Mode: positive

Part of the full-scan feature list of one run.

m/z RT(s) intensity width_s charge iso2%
684.624 973 2.2e1 6 - -
284.910 973 2.0e1 3 - -
472.462 973 8.1e0 5 - -
143.959 974 5.4e1 7 - -
644.601 974 4.5e1 6 1 -
522.497 974 4.1e1 8 - -
600.534 974 3.7e1 5 - -
625.651 974 3.2e1 6 - -
672.649 974 3.1e1 7 - -
704.673 974 2.6e1 4 - -
507.471 974 2.2e1 6 - -
740.695 974 1.7e1 6 - -
470.462 974 1.6e1 6 - -
579.567 974 4.4e1 4 - -
563.531 974 4.2e1 6 - -
567.567 974 3.6e1 8 - -
313.241 974 3.2e1 6 - -
583.589 974 3.0e1 3 - -
693.700 974 2.3e1 4 - -
408.346 974 1.2e1 4 - -
101.008 974 1.0e1 4 - -
548.504 975 4.3e1 4 - -
523.500 975 2.4e1 3 - -
596.609 975 5.3e1 7 - -
522.503 975 3.9e1 7 - -
626.658 975 2.2e1 7 - -
648.643 976 5.4e1 4 - -
540.551 976 4.8e1 5 1 -
547.495 976 2.6e1 14 - -
394.350 976 1.4e1 5 - -
101.505 976 1.0e1 9 - -
638.644 976 4.8e1 7 - -
624.633 976 4.7e1 14 - -
607.590 976 4.6e1 9 - -
539.527 976 4.2e1 5 - -
508.486 976 3.4e1 13 - -
647.623 976 3.1e1 2 - -
633.150 976 2.7e1 3 - -
675.669 976 2.4e1 6 - -
480.450 976 2.0e1 5 - -
473.349 976 1.6e1 2 - -
105.955 976 1.4e1 6 - -
548.518 977 5.1e1 4 - -
546.507 977 3.2e1 4 - -
537.510 977 3.2e1 5 - -
615.555 977 3.0e1 6 - -
567.580 977 3.0e1 4 - -
583.603 977 2.1e1 2 - -
113.017 977 1.9e1 14 - -
524.515 977 5.5e1 9 - -
664.662 977 4.1e1 6 - -
678.695 977 3.5e1 10 - -
532.475 977 2.9e1 9 - -
102.127 977 2.6e1 12 - -
399.312 977 2.4e1 4 - -
645.623 977 2.3e1 5 - -
751.521 977 1.4e1 3 - -
604.572 978 5.2e1 3 - -
658.621 978 4.3e1 10 - -
670.623 978 3.2e1 3 - -
103.958 978 3.1e1 8 - -
621.624 978 2.8e1 6 - -
643.569 978 2.3e1 6 - -
927.230 978 2.0e1 6 - -
611.533 978 1.7e1 6 - -
716.729 978 1.4e1 3 - -
731.731 978 1.2e1 5 - -
562.524 978 5.2e1 4 - -
565.544 978 4.5e1 9 - -
628.574 978 3.6e1 4 - -
674.653 978 3.5e1 4 - -
512.513 978 3.4e1 8 - -
672.640 978 3.0e1 12 - -
611.632 978 2.4e1 8 - -
494.458 978 2.3e1 4 - -
223.990 978 2.2e1 8 - -
498.482 978 2.1e1 5 - -
658.491 978 1.7e1 4 - -
102.089 978 1.6e1 6 - -
479.413 978 1.4e1 5 - -
513.530 978 1.4e1 5 - -
100.014 978 1.2e1 8 - -
553.541 979 4.1e1 13 - -
630.585 979 3.9e1 11 - -
605.573 979 3.8e1 6 - -
510.489 979 3.5e1 7 - -
145.953 979 2.2e1 9 - -
583.489 979 1.2e1 6 - -
524.516 979 5.5e1 3 - -
652.675 979 3.6e1 5 - -
171.152 979 1.7e1 9 - -
459.338 979 1.3e1 3 - -
581.576 980 3.8e1 4 - -
652.664 980 3.8e1 5 - -
692.702 980 3.5e1 16 - -
601.539 980 3.0e1 9 - -
523.491 980 2.9e1 4 - -
665.669 980 2.5e1 4 - -
664.675 980 4.8e1 7 - -
593.582 980 4.6e1 11 - -
595.589 980 4.2e1 5 - -
526.537 980 3.7e1 7 - -
690.689 980 3.4e1 13 - -
707.726 980 1.3e1 9 - -
540.544 981 4.6e1 7 - -
637.641 981 2.7e1 5 - -
702.688 981 2.6e1 10 - -
543.569 981 1.2e1 6 - -
688.665 981 3.7e1 7 - -
569.579 981 3.3e1 7 - -
598.626 981 2.5e1 3 - -
579.556 982 4.3e1 8 - -
619.594 982 3.2e1 9 - -
571.484 982 2.2e1 7 - -
544.476 982 2.1e1 4 - -
170.096 982 1.7e1 18 - -
727.673 982 1.1e1 3 - -
616.574 982 5.1e1 6 - -
623.630 982 4.5e1 6 - -
496.482 982 3.4e1 5 - -
484.487 982 2.6e1 12 - -
525.518 982 2.6e1 4 - -
103.954 982 2.5e1 6 - -
615.571 982 2.3e1 5 - -
136.017 982 1.7e1 5 - -
641.578 982 1.6e1 6 - -
542.426 982 1.2e1 7 - -
379.301 982 9.1e0 7 - -
577.541 983 3.8e1 9 - -
537.518 983 3.5e1 20 - -
535.499 983 3.3e1 6 - -
494.472 983 3.2e1 5 - -
498.501 983 3.1e1 3 - -
585.515 983 2.5e1 3 - -
708.686 983 2.1e1 5 - -
495.461 983 1.6e1 7 - -
536.515 983 5.3e1 13 - -
584.510 983 2.5e1 7 - -
530.469 983 2.2e1 5 - -
670.630 983 2.1e1 4 - -
250.172 983 1.9e1 4 - -
648.640 984 4.9e1 3 - -
549.521 984 2.8e1 7 - -
140.997 984 2.7e1 7 - -
506.463 984 2.2e1 8 - -
740.699 984 8.1e0 5 - -
146.981 984 4.8e1 35 - -
630.598 984 4.4e1 13 - -
579.565 984 4.3e1 6 - -
534.501 984 3.8e1 8 - -
243.883 984 3.2e1 4 - -
570.586 984 2.8e1 7 - -
477.407 984 1.3e1 4 - -
223.986 984 1.2e1 5 - -
509.342 984 1.2e1 4 - -
394.338 984 1.0e1 5 - -
644.607 985 4.3e1 4 1 -
601.529 985 2.6e1 6 - -
595.595 985 4.3e1 4 - -
628.566 985 3.5e1 3 - -
336.317 985 1.9e1 6 - -
407.343 985 1.7e1 6 - -
705.708 985 1.6e1 6 - -
667.570 985 1.3e1 3 - -
650.658 986 4.5e1 5 - -
716.691 986 3.0e1 6 - -
561.524 986 2.5e1 7 - -
413.260 986 2.2e1 4 - -
339.343 986 1.7e1 5 - -
145.958 986 1.7e1 5 - -
250.183 986 1.5e1 4 - -
141.992 986 1.2e1 4 - -
560.519 986 3.4e1 4 - -
141.961 986 2.2e1 4 - -
793.553 986 2.0e1 6 - -
517.443 986 1.2e1 3 - -
646.630 987 5.1e1 4 - -
385.297 987 3.0e1 2 - -
140.994 987 2.4e1 3 - -
528.420 987 2.2e1 5 - -
359.229 987 1.4e1 4 - -
149.022 987 1.1e1 6 - -
406.331 987 4.3e1 7 - -
607.584 987 3.9e1 7 - -
603.555 987 3.8e1 13 - -
597.595 987 3.0e1 7 - -
484.478 987 2.2e1 9 - -
111.520 987 1.6e1 4 - -
660.628 988 5.2e1 6 - -
698.641 988 2.6e1 5 - -
718.699 988 2.2e1 5 - -
170.101 988 1.6e1 6 - -
720.728 988 1.5e1 4 - -
540.555 988 4.5e1 7 - -
523.493 988 2.6e1 5 - -
511.510 988 1.8e1 3 - -
482.466 988 1.8e1 4 - -
459.349 988 1.5e1 5 - -
142.098 988 1.0e1 4 - -
551.531 989 3.8e1 6 - -
